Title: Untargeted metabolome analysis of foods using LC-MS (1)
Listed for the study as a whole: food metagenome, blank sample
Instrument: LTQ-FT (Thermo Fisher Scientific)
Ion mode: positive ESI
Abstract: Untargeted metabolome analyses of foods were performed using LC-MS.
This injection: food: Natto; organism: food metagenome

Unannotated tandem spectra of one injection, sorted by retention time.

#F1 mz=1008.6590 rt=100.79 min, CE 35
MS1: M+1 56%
m/e	685.452	990.580	667.393	895.432	877.527	568.318	849.471	657.447	764.323	671.455	649.483	991.621	441.303	780.600	686.552	455.262	554.275	536.309	782.323	896.536	878.525	342.119
rel_int	1.00	0.59	0.28	0.25	0.25	0.20	0.18	0.12	0.10	0.10	0.09	0.09	0.09	0.09	0.08	0.08	0.08	0.07	0.06	0.05	0.05	0.04

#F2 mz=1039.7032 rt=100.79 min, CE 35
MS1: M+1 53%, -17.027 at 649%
m/e	1022.758	689.330	703.419	909.505	927.537	881.452	796.345	459.353	941.354	554.239	863.411	782.597	445.182	709.526	685.403	810.287	590.518	891.427	671.456	596.379	826.588	572.230
rel_int	1.00	0.90	0.47	0.23	0.21	0.19	0.15	0.14	0.14	0.12	0.11	0.11	0.10	0.10	0.10	0.09	0.09	0.08	0.08	0.08	0.07	0.07

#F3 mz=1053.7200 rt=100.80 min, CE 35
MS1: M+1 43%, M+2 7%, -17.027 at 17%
m/e	569.588	578.044	939.426	1035.543	590.526	808.779	447.022	789.591	571.160	825.458
rel_int	1.00	0.58	0.54	0.51	0.44	0.34	0.32	0.28	0.26	0.22

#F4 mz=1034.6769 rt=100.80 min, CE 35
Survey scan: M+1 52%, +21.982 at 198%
m/e	1016.547	685.708	685.089	806.317	875.530	921.590	919.728	576.151	707.728	789.303	667.712	790.459	592.664	594.670	788.393	693.578	554.128	804.535	708.492	463.556	711.536	441.401
rel_int	1.00	0.91	0.59	0.57	0.43	0.35	0.31	0.24	0.21	0.21	0.18	0.18	0.18	0.17	0.14	0.14	0.13	0.12	0.12	0.11	0.11	0.11

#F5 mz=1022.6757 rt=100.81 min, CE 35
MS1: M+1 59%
m/e	686.483	1005.592	685.542	892.445	1006.584	910.498	864.492	687.428	583.366	795.498	682.415	874.336	555.380	582.351	441.336	668.427	911.456	664.379	442.417	779.495	891.493	565.345
rel_int	1.00	0.67	0.65	0.34	0.29	0.24	0.22	0.20	0.17	0.17	0.13	0.12	0.11	0.11	0.11	0.09	0.09	0.08	0.08	0.08	0.08	0.07

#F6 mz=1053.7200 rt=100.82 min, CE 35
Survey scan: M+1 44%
m/e	1035.614	1017.756	711.365	753.715	809.620	738.594	698.514	1016.942	686.898	594.299	876.912	969.632	791.805	790.475	555.283	612.139
rel_int	1.00	0.32	0.22	0.21	0.21	0.16	0.16	0.13	0.12	0.12	0.10	0.09	0.08	0.06	0.06	0.05

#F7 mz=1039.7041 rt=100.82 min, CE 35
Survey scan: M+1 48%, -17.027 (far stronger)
m/e	689.446	703.356	1022.512	909.304	941.603	459.099	582.337	881.355	583.656	905.370	657.542	796.170	927.602	685.501	663.255	483.258	595.710	713.604	469.419	776.553	485.479	338.367
rel_int	1.00	0.83	0.69	0.32	0.29	0.25	0.23	0.21	0.20	0.19	0.17	0.16	0.16	0.15	0.15	0.14	0.14	0.14	0.14	0.13	0.13	0.13

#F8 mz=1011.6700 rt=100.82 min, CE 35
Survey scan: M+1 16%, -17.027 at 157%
m/e	993.571	688.612	686.625	687.375	880.612	898.659	669.448	852.562	659.477	685.597	851.429	896.785	570.446	668.402	898.014	670.529	554.237	765.446	782.547	673.348	992.142	672.637
rel_int	1.00	0.46	0.43	0.42	0.22	0.19	0.18	0.16	0.14	0.14	0.13	0.12	0.10	0.10	0.09	0.08	0.08	0.07	0.07	0.07	0.07	0.07

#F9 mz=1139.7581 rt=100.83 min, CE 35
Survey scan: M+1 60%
m/e	884.284	1126.545	779.552	891.829	896.148
rel_int	1.00	0.85	0.81	0.46	0.39

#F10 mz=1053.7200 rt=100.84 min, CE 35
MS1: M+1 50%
m/e	1034.517	1035.641	686.658	685.773	1016.594	1017.481	676.223	922.420	824.366	701.258	825.543	576.416	692.865	937.670	693.486	921.420	903.583	456.475	594.521	711.670	463.350	807.776
rel_int	1.00	0.92	0.22	0.14	0.13	0.11	0.09	0.09	0.08	0.08	0.08	0.08	0.08	0.07	0.07	0.07	0.06	0.06	0.06	0.06	0.05	0.05

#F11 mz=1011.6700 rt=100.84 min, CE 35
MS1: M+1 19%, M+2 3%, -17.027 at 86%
m/e	993.547	687.430	686.330	688.418	880.528	898.597	852.293	851.355	556.287	668.725	879.462	571.228	570.361	670.364	552.038	894.538	455.060	569.334	784.568	651.070	658.903	652.502
rel_int	1.00	0.70	0.58	0.56	0.44	0.30	0.27	0.24	0.24	0.23	0.23	0.15	0.15	0.14	0.14	0.14	0.13	0.13	0.11	0.11	0.11	0.11

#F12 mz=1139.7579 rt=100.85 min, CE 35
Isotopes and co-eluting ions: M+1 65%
m/e	1120.366	1121.130	894.694	802.397	1102.536	1121.863
rel_int	1.00	0.47	0.47	0.34	0.30	0.17

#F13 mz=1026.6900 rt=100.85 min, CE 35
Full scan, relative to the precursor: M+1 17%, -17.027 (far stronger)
m/e	688.510	687.484	867.473	1008.692	539.451	510.274	876.414	780.252	686.357	689.428	584.466	849.627	798.940	650.943	571.287	394.078	913.240	668.224	538.099	647.157	569.160	470.346
rel_int	1.00	0.67	0.54	0.40	0.39	0.39	0.39	0.36	0.32	0.32	0.31	0.31	0.29	0.26	0.21	0.19	0.18	0.18	0.17	0.16	0.15	0.15

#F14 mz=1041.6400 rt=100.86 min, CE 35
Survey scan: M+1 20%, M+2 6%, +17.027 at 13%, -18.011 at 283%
m/e	1023.472	690.336	689.319	910.484	813.643	928.400	704.539	678.392	685.331	677.401	714.328	582.440	882.450	702.953	703.715	926.440	908.767	1013.410	468.891	600.713	427.154	472.939
rel_int	1.00	0.64	0.56	0.36	0.26	0.21	0.21	0.18	0.17	0.15	0.14	0.14	0.13	0.13	0.13	0.12	0.12	0.11	0.11	0.11	0.10	0.10

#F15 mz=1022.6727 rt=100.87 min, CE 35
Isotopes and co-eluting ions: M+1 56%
m/e	685.449	1004.563	909.630	891.642	863.488	582.329	681.416	441.294	554.349	667.521	794.400	778.395	469.156	663.466	994.594	536.289	564.286	873.512	986.580	796.456	760.341	395.235
rel_int	1.00	0.56	0.19	0.16	0.13	0.12	0.12	0.10	0.08	0.08	0.08	0.06	0.06	0.05	0.05	0.05	0.04	0.04	0.04	0.04	0.03	0.03

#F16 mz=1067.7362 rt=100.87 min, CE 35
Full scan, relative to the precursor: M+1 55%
m/e	1049.700	711.583	552.362	709.479	1008.730	678.476	1031.790	685.083	725.318	765.509	570.930	839.600	548.504	731.968	954.796	474.249	846.106	665.210	539.138	734.164	1050.581	849.825
rel_int	1.00	0.50	0.43	0.38	0.33	0.33	0.26	0.25	0.23	0.23	0.22	0.21	0.18	0.17	0.16	0.15	0.14	0.13	0.12	0.10	0.10	0.10

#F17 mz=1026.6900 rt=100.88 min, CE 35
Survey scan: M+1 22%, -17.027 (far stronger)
m/e	688.479	1008.810	687.445	689.584	1007.598	686.399	894.491	895.582	684.833	797.782	893.422	583.638	556.063	911.515	990.714	867.859	666.847	913.671	442.179	565.481	892.581	344.138
rel_int	1.00	0.99	0.69	0.46	0.45	0.37	0.26	0.25	0.17	0.17	0.17	0.14	0.14	0.13	0.12	0.11	0.11	0.11	0.11	0.10	0.10	0.09

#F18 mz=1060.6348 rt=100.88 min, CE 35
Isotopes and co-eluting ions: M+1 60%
m/e	816.539	723.471	947.572	988.767	1032.638	479.290	610.464	1042.754	744.552	962.786	718.596	1016.729	673.578	962.039	834.443	917.764	817.455	620.484	719.504	945.664	972.804	929.503
rel_int	1.00	0.59	0.34	0.18	0.14	0.11	0.11	0.10	0.10	0.07	0.04	0.04	0.03	0.03	0.03	0.03	0.02	0.02	0.02	0.02	0.02	0.02

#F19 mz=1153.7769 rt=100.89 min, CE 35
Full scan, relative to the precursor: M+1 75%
m/e	802.036	1134.721	1022.640	650.356	1088.158	889.884	911.978	1119.810
rel_int	1.00	0.46	0.41	0.33	0.31	0.18	0.15	0.14

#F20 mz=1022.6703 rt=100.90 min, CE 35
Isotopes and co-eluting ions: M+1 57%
m/e	685.524	1004.556	909.553	891.486	863.430	667.478	582.330	681.344	794.549	554.410	441.265	778.388	564.171	663.356	536.182	873.397	469.315	994.604	760.428	508.035	986.560	423.152
rel_int	1.00	0.54	0.18	0.18	0.12	0.10	0.10	0.10	0.10	0.09	0.07	0.07	0.06	0.06	0.05	0.04	0.04	0.04	0.03	0.03	0.03	0.03

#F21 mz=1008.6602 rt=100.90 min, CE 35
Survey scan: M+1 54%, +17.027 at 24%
m/e	687.561	992.821	686.434	685.428	851.609	897.568	669.427	879.533	896.576	668.511	766.604	850.812	672.491	651.457	667.673	780.343	782.723	992.199	555.138	673.524	568.398	456.127
rel_int	1.00	0.87	0.69	0.40	0.38	0.32	0.28	0.25	0.25	0.23	0.22	0.21	0.20	0.20	0.19	0.18	0.17	0.17	0.16	0.15	0.15	0.15

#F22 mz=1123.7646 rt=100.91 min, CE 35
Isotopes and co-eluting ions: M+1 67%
m/e	806.497	860.411	1104.828	781.625	1094.463	780.728	555.133	709.656	578.366	801.304	1050.922	1106.003
rel_int	1.00	0.69	0.66	0.62	0.58	0.50	0.49	0.33	0.32	0.30	0.23	0.19

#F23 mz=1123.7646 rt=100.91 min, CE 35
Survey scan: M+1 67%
m/e	1106.876	588.393	625.209	916.814	456.369
rel_int	1.00	0.41	0.38	0.29	0.19

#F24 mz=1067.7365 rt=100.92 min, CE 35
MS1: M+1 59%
m/e	711.079	1031.687	550.714	838.747	1049.700
rel_int	1.00	0.79	0.71	0.61	0.38

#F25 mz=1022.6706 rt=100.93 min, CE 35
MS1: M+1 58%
m/e	685.462	1004.589	891.464	909.550	667.519	863.439	582.301	681.468	441.299	794.579	554.398	778.453	663.288	469.290	994.542	986.613	536.245	564.233	873.498	645.337	845.463	508.098
rel_int	1.00	0.52	0.19	0.17	0.12	0.12	0.11	0.09	0.09	0.09	0.09	0.06	0.06	0.06	0.05	0.04	0.04	0.03	0.03	0.03	0.03	0.03

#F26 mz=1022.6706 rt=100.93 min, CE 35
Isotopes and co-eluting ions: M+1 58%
m/e	685.423	1004.593	891.427	909.567	582.363	863.455	441.294	681.316	794.439	554.463	667.511	1005.695	686.438	778.369	663.432	536.244	469.227	994.589	564.335	451.285	796.314	873.430
rel_int	1.00	0.50	0.18	0.17	0.13	0.13	0.10	0.10	0.09	0.09	0.09	0.08	0.07	0.07	0.06	0.06	0.05	0.05	0.04	0.04	0.04	0.04

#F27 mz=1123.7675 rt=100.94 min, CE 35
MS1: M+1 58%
m/e	892.679	513.179	441.308	781.544	1105.852	537.284	709.707	683.794	483.919
rel_int	1.00	1.00	0.67	0.64	0.61	0.59	0.57	0.38	0.16

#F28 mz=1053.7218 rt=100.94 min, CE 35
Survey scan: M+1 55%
m/e	703.496	1036.674	923.494	572.250	459.184	596.264	810.535	1018.555	554.292	941.552	544.290	713.441	895.364	774.491	614.277	695.343	905.160	427.274	590.473	331.235	828.746	826.236
rel_int	1.00	0.93	0.23	0.22	0.18	0.17	0.17	0.13	0.12	0.08	0.07	0.06	0.06	0.06	0.05	0.05	0.05	0.05	0.05	0.05	0.05	0.05

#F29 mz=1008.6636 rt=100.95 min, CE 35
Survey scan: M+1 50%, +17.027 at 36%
m/e	992.730	686.498	879.500	687.412	685.441	569.279	991.675	668.985	851.447	897.736	896.735	455.192	780.406	673.590	668.175	878.449	782.595	537.725	572.822	442.160	895.518	671.450
rel_int	1.00	0.78	0.63	0.51	0.47	0.42	0.37	0.36	0.35	0.33	0.25	0.24	0.24	0.23	0.22	0.21	0.21	0.20	0.20	0.20	0.20	0.20

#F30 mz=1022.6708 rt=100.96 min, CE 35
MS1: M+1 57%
m/e	685.421	1004.613	686.513	1005.730	891.553	582.299	863.380	681.365	667.401	909.609	554.275	441.235	910.529	892.651	794.471	469.167	864.436	908.976	564.275	583.391	778.513	423.012
rel_int	1.00	0.41	0.33	0.25	0.23	0.13	0.12	0.12	0.10	0.10	0.10	0.09	0.08	0.08	0.07	0.06	0.06	0.05	0.05	0.05	0.05	0.04

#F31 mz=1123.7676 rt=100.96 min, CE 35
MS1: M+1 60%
m/e	574.982	965.866
rel_int	1.00	0.26

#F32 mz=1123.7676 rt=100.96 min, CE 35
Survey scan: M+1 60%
m/e	595.480	650.354	470.783	1105.733	710.234	704.746	486.139	1025.891
rel_int	1.00	0.88	0.76	0.72	0.65	0.57	0.55	0.37

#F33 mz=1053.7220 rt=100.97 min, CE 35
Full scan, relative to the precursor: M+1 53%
m/e	703.474	1036.621	596.171	941.422	923.419	905.577	554.351	895.434	695.413	685.422	877.338	572.179	826.323	483.266	1018.502	657.678	459.330	441.228	614.252	518.865	677.323	808.621
rel_int	1.00	0.67	0.21	0.20	0.18	0.15	0.12	0.11	0.09	0.08	0.07	0.07	0.06	0.06	0.06	0.06	0.05	0.05	0.05	0.05	0.04	0.04

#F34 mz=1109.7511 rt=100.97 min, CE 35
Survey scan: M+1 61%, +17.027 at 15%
m/e	696.233	1038.801	1065.639	647.052
rel_int	1.00	0.71	0.55	0.19

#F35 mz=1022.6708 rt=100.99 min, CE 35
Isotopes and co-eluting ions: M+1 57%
m/e	685.446	1004.580	891.427	686.546	1005.680	582.318	863.418	909.629	681.381	794.583	667.442	441.307	554.391	892.579	469.204	778.364	564.238	663.334	910.582	994.699	451.264	536.219
rel_int	1.00	0.45	0.25	0.19	0.18	0.16	0.15	0.13	0.11	0.10	0.09	0.09	0.09	0.07	0.06	0.06	0.06	0.05	0.04	0.04	0.04	0.04

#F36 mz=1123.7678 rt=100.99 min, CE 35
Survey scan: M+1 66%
m/e	596.748	751.736	1120.659	509.307	937.241	1106.064	761.496
rel_int	1.00	0.44	0.42	0.39	0.38	0.31	0.17

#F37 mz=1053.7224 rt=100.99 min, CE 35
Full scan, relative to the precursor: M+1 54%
m/e	703.371	1036.646	941.373	923.533	695.636	483.291	1018.748	572.373	458.911	501.353	465.178	840.232	795.739	614.516	905.505	352.141	596.328	590.415	685.498	807.726	536.207	939.552
rel_int	1.00	0.64	0.47	0.13	0.11	0.10	0.09	0.08	0.07	0.07	0.07	0.06	0.06	0.06	0.06	0.06	0.06	0.06	0.05	0.05	0.05	0.05

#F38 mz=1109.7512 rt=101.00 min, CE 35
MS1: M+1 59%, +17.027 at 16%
m/e	664.140	656.746	810.857	652.617	589.079	453.215	436.127
rel_int	1.00	0.92	0.74	0.59	0.36	0.31	0.26

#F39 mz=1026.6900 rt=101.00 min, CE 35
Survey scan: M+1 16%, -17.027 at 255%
m/e	1008.421	688.443	689.529	687.434	895.447	685.429	686.426	912.578	913.515	585.420	782.383	584.273	867.528	866.619	894.660	583.100	556.345	684.366	780.650	538.330	796.403	865.282
rel_int	1.00	0.68	0.66	0.45	0.24	0.20	0.19	0.17	0.17	0.16	0.15	0.13	0.12	0.11	0.11	0.10	0.09	0.09	0.09	0.08	0.08	0.08

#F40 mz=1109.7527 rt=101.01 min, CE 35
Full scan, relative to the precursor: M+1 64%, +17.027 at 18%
m/e	838.727
rel_int	1.00

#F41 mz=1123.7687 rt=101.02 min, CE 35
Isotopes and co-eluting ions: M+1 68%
m/e	532.232	942.310	1009.560	710.596	738.663
rel_int	1.00	0.92	0.50	0.44	0.19

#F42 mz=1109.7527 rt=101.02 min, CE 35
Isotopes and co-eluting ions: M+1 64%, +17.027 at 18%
m/e	950.885
rel_int	1.00

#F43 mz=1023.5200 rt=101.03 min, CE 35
m/e	685.440	1004.590	891.425	909.619	863.376	582.321	667.454	681.359	794.484	554.408	441.330	663.363	778.303	469.264	994.708	536.319	1005.646	686.488	564.215	873.414	508.126	695.465
rel_int	1.00	0.48	0.16	0.14	0.10	0.10	0.10	0.09	0.09	0.08	0.07	0.06	0.06	0.04	0.04	0.04	0.04	0.04	0.03	0.03	0.03	0.02

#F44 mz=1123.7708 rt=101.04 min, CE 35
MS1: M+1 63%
m/e	984.463	366.029	536.162
rel_int	1.00	0.85	0.81

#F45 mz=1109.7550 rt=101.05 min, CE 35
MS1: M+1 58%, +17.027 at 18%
m/e	421.168	546.856
rel_int	1.00	0.85

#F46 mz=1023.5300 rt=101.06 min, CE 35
m/e	685.443	1004.624	891.492	909.472	863.424	667.496	681.362	582.326	441.345	554.391	794.511	778.457	663.398	536.252	1005.662	994.575	564.316	686.401	451.205	873.416	423.263	508.283
rel_int	1.00	0.53	0.20	0.15	0.12	0.11	0.10	0.09	0.08	0.07	0.07	0.06	0.05	0.05	0.04	0.03	0.03	0.03	0.03	0.03	0.03	0.03

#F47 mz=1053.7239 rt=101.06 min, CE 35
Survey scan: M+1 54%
m/e	1037.693	597.593	906.525	453.725	698.547	878.357	1019.710	703.808	296.745	942.716	564.287	1027.206	746.493	490.314	827.594	924.437	484.563	573.374	795.466	414.199	896.372
rel_int	1.00	0.41	0.41	0.33	0.28	0.23	0.21	0.20	0.18	0.17	0.16	0.16	0.15	0.15	0.12	0.12	0.10	0.09	0.09	0.08	0.07

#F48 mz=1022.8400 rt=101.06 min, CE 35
m/e	685.451	1004.680	891.539	909.583	863.418	667.415	582.382	681.317	794.440	441.336	554.297	778.360	663.324	536.269	564.353	873.421	469.251	994.633	1004.071	986.626	395.266	451.162
rel_int	1.00	0.50	0.21	0.20	0.12	0.10	0.10	0.09	0.09	0.08	0.08	0.06	0.05	0.05	0.05	0.05	0.04	0.04	0.03	0.03	0.03	0.03

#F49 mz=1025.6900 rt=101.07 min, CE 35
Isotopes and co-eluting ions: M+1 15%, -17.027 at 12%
m/e	1007.720	687.438	686.455	688.459	1006.784	894.604	912.676	893.666	685.547	797.479	911.634	583.454	997.595	866.637	683.307	796.487	865.647	892.908	442.257	669.500	470.952	670.488
rel_int	1.00	0.88	0.51	0.40	0.32	0.24	0.24	0.19	0.19	0.19	0.17	0.15	0.13	0.12	0.12	0.11	0.11	0.10	0.10	0.09	0.09	0.09

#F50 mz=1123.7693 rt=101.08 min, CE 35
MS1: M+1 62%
m/e	1085.387	598.023	299.697
rel_int	1.00	0.86	0.36

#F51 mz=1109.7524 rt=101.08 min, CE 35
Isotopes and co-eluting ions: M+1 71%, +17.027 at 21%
m/e	1030.356	1013.693	952.971	1004.527
rel_int	1.00	0.93	0.74	0.31

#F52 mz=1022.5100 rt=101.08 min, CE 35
m/e	685.429	1004.550	891.480	909.515	582.348	863.434	794.556	681.389	667.557	441.252	554.448	778.375	469.199	564.381	663.412	873.541	536.228	645.471	695.364	451.259	907.677	796.549
rel_int	1.00	0.60	0.29	0.21	0.19	0.14	0.13	0.13	0.11	0.11	0.08	0.08	0.08	0.07	0.05	0.05	0.05	0.04	0.04	0.04	0.04	0.04

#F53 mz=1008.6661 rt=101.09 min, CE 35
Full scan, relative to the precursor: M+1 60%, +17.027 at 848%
m/e	685.523	990.635	895.433	877.368	667.432	671.540	550.295	670.561	780.552	554.386	413.207	536.345	454.930	649.369	848.382	568.412	668.742	540.007	849.093	866.485	831.269	764.199
rel_int	1.00	0.98	0.71	0.53	0.43	0.41	0.31	0.22	0.20	0.17	0.16	0.15	0.15	0.14	0.14	0.14	0.13	0.12	0.12	0.11	0.11	0.11

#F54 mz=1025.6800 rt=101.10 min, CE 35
m/e	687.465	1007.703	688.432	686.472	1006.901	894.517	912.648	893.457	866.441	583.346	685.543	584.296	911.665	797.521	910.560	865.490	442.313	555.327	669.539	684.453	441.260	585.508
rel_int	1.00	0.88	0.64	0.62	0.46	0.38	0.29	0.28	0.25	0.24	0.23	0.22	0.20	0.20	0.17	0.14	0.13	0.13	0.12	0.12	0.12	0.11

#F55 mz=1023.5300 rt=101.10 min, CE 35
m/e	685.461	1004.606	891.490	909.510	863.465	582.344	681.356	667.470	441.294	554.303	778.258	794.474	536.302	873.504	469.176	663.402	994.562	686.475	796.147	986.613	564.328	395.174
rel_int	1.00	0.46	0.17	0.17	0.12	0.10	0.09	0.08	0.07	0.07	0.07	0.07	0.05	0.04	0.04	0.04	0.04	0.03	0.03	0.03	0.03	0.03

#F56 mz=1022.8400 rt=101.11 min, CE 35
m/e	685.430	1004.599	891.577	909.563	667.420	582.386	681.332	863.386	554.352	794.531	441.335	663.350	778.362	536.240	564.283	873.361	469.088	994.587	986.534	451.239	508.168	423.061
rel_int	1.00	0.49	0.19	0.16	0.11	0.10	0.10	0.09	0.09	0.09	0.08	0.06	0.06	0.05	0.04	0.04	0.03	0.03	0.03	0.03	0.03	0.03

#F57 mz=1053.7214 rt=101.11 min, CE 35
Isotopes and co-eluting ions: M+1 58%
m/e	548.607	704.700	554.256	713.421	659.419	696.514	728.303	371.085	459.442	703.522	513.101	1037.661	941.533
rel_int	1.00	0.63	0.42	0.27	0.27	0.23	0.16	0.16	0.13	0.12	0.07	0.07	0.06

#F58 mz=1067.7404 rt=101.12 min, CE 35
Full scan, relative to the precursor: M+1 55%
m/e	614.068	425.642
rel_int	1.00	0.64

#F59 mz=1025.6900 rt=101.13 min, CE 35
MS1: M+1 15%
m/e	687.475	686.444	1006.570	1007.558	893.339	688.479	685.473	911.534	865.374	583.317	894.588	584.369	909.325	912.528	683.471	555.358	866.456	796.582	910.542	795.711	442.334	565.289
rel_int	1.00	0.70	0.62	0.55	0.36	0.34	0.29	0.22	0.19	0.19	0.17	0.16	0.15	0.15	0.14	0.13	0.13	0.13	0.12	0.12	0.11	0.10

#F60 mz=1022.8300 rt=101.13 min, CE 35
m/e	685.488	1004.679	909.558	891.629	863.466	582.363	667.527	681.421	794.586	441.316	554.434	663.403	778.377	536.235	873.519	395.186	986.598	994.683	564.294	507.995	423.240	469.184
rel_int	1.00	0.53	0.20	0.16	0.10	0.10	0.10	0.09	0.08	0.08	0.07	0.06	0.06	0.05	0.04	0.03	0.03	0.03	0.03	0.03	0.03	0.03
